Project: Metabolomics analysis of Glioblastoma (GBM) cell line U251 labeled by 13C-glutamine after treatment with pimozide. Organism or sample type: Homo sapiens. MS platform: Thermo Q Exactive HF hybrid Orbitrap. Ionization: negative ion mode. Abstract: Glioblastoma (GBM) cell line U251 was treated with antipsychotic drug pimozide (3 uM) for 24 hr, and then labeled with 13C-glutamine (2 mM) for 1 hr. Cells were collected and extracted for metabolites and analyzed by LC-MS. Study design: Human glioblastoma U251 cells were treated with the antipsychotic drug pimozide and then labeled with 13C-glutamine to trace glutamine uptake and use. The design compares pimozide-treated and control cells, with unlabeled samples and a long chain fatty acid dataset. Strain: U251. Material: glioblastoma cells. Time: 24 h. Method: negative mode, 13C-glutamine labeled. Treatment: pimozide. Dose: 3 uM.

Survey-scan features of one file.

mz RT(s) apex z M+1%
493.061 73 1.7e5 - -
185.022 73 5.5e5 - -
288.816 73 2.9e5 - -
535.035 73 2.8e5 - -
130.889 73 2.8e5 - -
196.028 73 6.0e5 - -
170.871 73 5.0e5 - -
170.833 73 2.9e5 - -
332.058 73 1.0e6 1 34
332.798 73 5.3e5 - -
386.762 73 3.9e5 - -
382.721 73 3.1e5 - -
386.715 73 5.7e5 - -
175.072 73 4.7e5 - -
220.871 73 4.1e5 - -
491.064 73 3.8e5 - -
346.775 73 2.9e5 - -
502.632 73 2.9e5 - -
445.052 73 2.5e5 - -
193.035 73 2.4e5 - -
460.648 73 2.4e5 - -
346.727 73 2.3e5 - -
189.088 74 5.0e5 - -
234.869 74 4.8e5 - -
189.858 74 4.7e5 - -
274.839 74 4.5e5 - -
222.044 74 4.5e5 - -
442.676 74 4.4e5 - -
191.020 74 4.1e5 - -
149.009 74 3.8e5 - -
236.866 74 3.7e5 - -
296.999 74 3.6e5 - -
224.819 74 3.2e5 - -
282.065 74 2.7e5 - -
402.688 74 2.6e5 - -
150.071 74 1.7e5 - -
324.762 74 9.1e5 - -
179.056 74 4.5e5 - -
344.730 74 4.1e5 - -
400.692 74 3.4e5 - -
